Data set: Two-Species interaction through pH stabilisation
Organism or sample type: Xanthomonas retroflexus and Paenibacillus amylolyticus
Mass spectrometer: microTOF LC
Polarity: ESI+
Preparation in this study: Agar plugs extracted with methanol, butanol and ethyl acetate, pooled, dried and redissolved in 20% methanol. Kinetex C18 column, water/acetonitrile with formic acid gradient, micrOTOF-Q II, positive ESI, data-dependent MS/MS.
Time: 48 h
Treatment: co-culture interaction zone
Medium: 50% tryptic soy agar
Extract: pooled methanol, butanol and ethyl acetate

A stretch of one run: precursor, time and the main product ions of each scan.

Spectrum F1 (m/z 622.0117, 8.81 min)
269.9429(120);289.9485(271);290.9347(149);329.9626(113);331.9591(250);349.9666(138);351.9685(227);391.9738(123);393.9768(319);413.9796(254);415.9709(267);455.9854(381);457.9839(116);475.9967(280);477.9885(608);540.0066(1000);541.0063(178);558.0182(400)

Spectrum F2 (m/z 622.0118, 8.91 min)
269.9469(98);274.9363(96);287.9551(86);289.9435(184);290.9301(118);311.9561(103);329.9650(88);331.9583(169);333.9493(75);351.9615(146);393.9715(201);395.9714(74);413.9777(165);415.9748(222);455.9867(189);457.9849(84);475.9948(241);477.9893(471);478.9951(74);540.0067(1000);541.0059(152);558.0173(253);601.1042(116);602.0978(68)

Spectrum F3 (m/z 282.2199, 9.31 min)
134.1055(1000);135.1079(81);169.0972(23);170.1046(25);210.1334(266);211.1411(288);212.1435(40);224.1480(22)

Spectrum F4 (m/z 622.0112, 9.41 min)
269.9454(140);287.9556(124);289.9482(159);311.9551(102);331.9560(321);349.9683(119);351.9675(242);373.9687(152);393.9750(244);413.9794(213);415.9770(144);455.9810(191);457.9812(94);475.9910(256);477.9889(471);540.0098(1000);541.0098(192);558.0146(386)

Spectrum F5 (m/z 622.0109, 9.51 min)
248.9203(65);267.9445(77);269.9430(97);289.9506(129);290.9333(79);291.9463(70);329.9580(81);331.9602(161);333.9527(70);351.9605(73);353.9558(62);371.9685(56);373.9670(61);393.9733(186);411.9808(53);413.9785(132);415.9760(135);455.9882(201);457.9813(115);475.9952(271);477.9883(510);540.0067(1000);541.0120(123);558.0178(272)

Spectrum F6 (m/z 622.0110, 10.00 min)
269.9447(126);287.9533(78);289.9454(93);329.9595(86);331.9600(244);351.9667(113);393.9721(371);413.9751(149);415.9713(97);455.9888(166);457.9792(105);475.9934(190);477.9873(388);540.0077(1000);541.0021(155);558.0178(302)

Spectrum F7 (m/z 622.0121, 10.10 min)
289.9472(173);331.9561(253);333.9508(111);349.9659(128);351.9633(147);391.9818(119);393.9700(294);395.9668(106);413.9752(176);415.9720(252);455.9887(221);457.9809(111);475.9930(356);477.9886(369);540.0057(1000);541.0020(112);558.0179(344);619.1039(402);620.0973(421)

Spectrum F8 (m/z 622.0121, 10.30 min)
126.0012(89);245.9414(66);247.9360(50);248.9261(52);269.9380(63);274.9409(61);287.9498(56);288.9314(62);289.9481(132);290.9358(89);291.9406(58);309.9561(67);311.9547(58);329.9606(76);331.9556(173);333.9546(43);336.9520(45);349.9635(40);351.9626(102);352.9515(44);353.9590(72);373.9678(71);393.9711(307);411.9812(51);413.9748(188);415.9705(218);416.9566(40);455.9889(218);457.9810(45);475.9941(290);476.9906(48);477.9879(415);478.9827(67);540.0068(1000);541.0024(98);558.0170(242)

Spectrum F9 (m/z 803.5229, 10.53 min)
301.1476(124);302.1493(27);413.2661(1000);414.2672(303);415.2719(41)

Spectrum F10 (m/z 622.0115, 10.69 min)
245.9409(83);247.9392(79);269.9418(93);274.9380(105);287.9558(91);289.9488(148);290.9319(101);329.9629(68);331.9564(188);351.9647(115);373.9671(76);393.9743(284);411.9816(68);413.9710(187);415.9742(158);455.9874(233);457.9841(75);475.9951(321);477.9860(361);478.9872(85);540.0056(1000);541.0086(145);558.0145(347);559.0127(66)

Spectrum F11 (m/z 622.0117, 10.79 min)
125.9991(93);229.9293(75);267.9434(101);269.9395(174);274.9395(146);287.9551(98);289.9455(202);290.9257(98);291.9380(84);309.9488(106);311.9554(80);329.9662(83);331.9568(198);351.9678(89);353.9527(115);393.9734(292);413.9741(267);415.9733(158);455.9865(247);457.9795(95);475.9940(370);477.9897(411);478.9818(72);540.0055(1000);541.0055(99);558.0149(353)

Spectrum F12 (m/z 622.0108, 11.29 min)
287.9528(159);289.9458(157);393.9721(325);413.9783(197);415.9737(283);455.9853(252);476.0012(235);477.9868(585);540.0067(1000);558.0147(278)

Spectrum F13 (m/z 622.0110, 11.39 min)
313.1807(430);351.9611(211);393.9712(410);415.9722(262);455.9866(240);477.9904(447);537.3091(188);540.0049(1000);558.0103(322)

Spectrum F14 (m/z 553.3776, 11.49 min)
263.2032(51);312.1739(33);313.1844(1000);314.1869(183);315.1836(62)

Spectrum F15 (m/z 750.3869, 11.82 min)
693.3488(61);694.3496(31);695.3541(31);709.3832(1000);710.3859(375);711.3837(502);712.3839(146)

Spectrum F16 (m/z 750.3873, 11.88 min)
693.3519(85);694.3479(41);709.3807(1000);710.3852(423);711.3810(522);712.3802(199);713.3832(27)

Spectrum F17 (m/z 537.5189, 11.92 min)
281.3010(133);282.2837(1000);283.2853(157);299.3087(119);300.3078(35)

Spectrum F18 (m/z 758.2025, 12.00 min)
147.0759(155);149.0524(277);167.0627(159);207.0381(122);221.0897(323);225.0477(302);226.0484(79);239.1009(327);240.0994(97);281.0562(599);282.0559(175);283.0500(120);285.0145(117);299.0647(1000);300.0672(311);301.0628(158);326.9674(92);341.0211(342);342.0171(91);344.9754(154);355.0708(491);356.0728(137);357.0681(122);359.0311(619);360.0308(179);361.0275(97);400.9862(61);415.0375(373);416.0376(159);417.0322(95);418.9959(63);429.0896(210);430.0962(76);431.0810(60);475.0035(56);503.1028(71)

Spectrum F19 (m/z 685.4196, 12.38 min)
496.2753(641);553.3389(1000);608.3931(722)

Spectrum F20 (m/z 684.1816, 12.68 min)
147.0735(82);149.0537(181);167.0618(107);207.0395(125);221.0895(296);222.0878(87);223.0760(65);225.0483(491);226.0505(46);227.0460(43);239.1003(489);240.1003(80);267.0047(93);281.0555(127);285.0139(267);286.0122(117);299.0663(197);300.0695(55);341.0199(481);342.0196(172);343.0111(59);355.0729(467);356.0712(168);357.0727(115);359.0316(1000);360.0312(325);361.0294(127);362.0309(38);400.9876(102);401.9892(49);418.9973(97);420.9927(48);429.0891(282);430.0909(109);431.0903(53);475.0094(40)
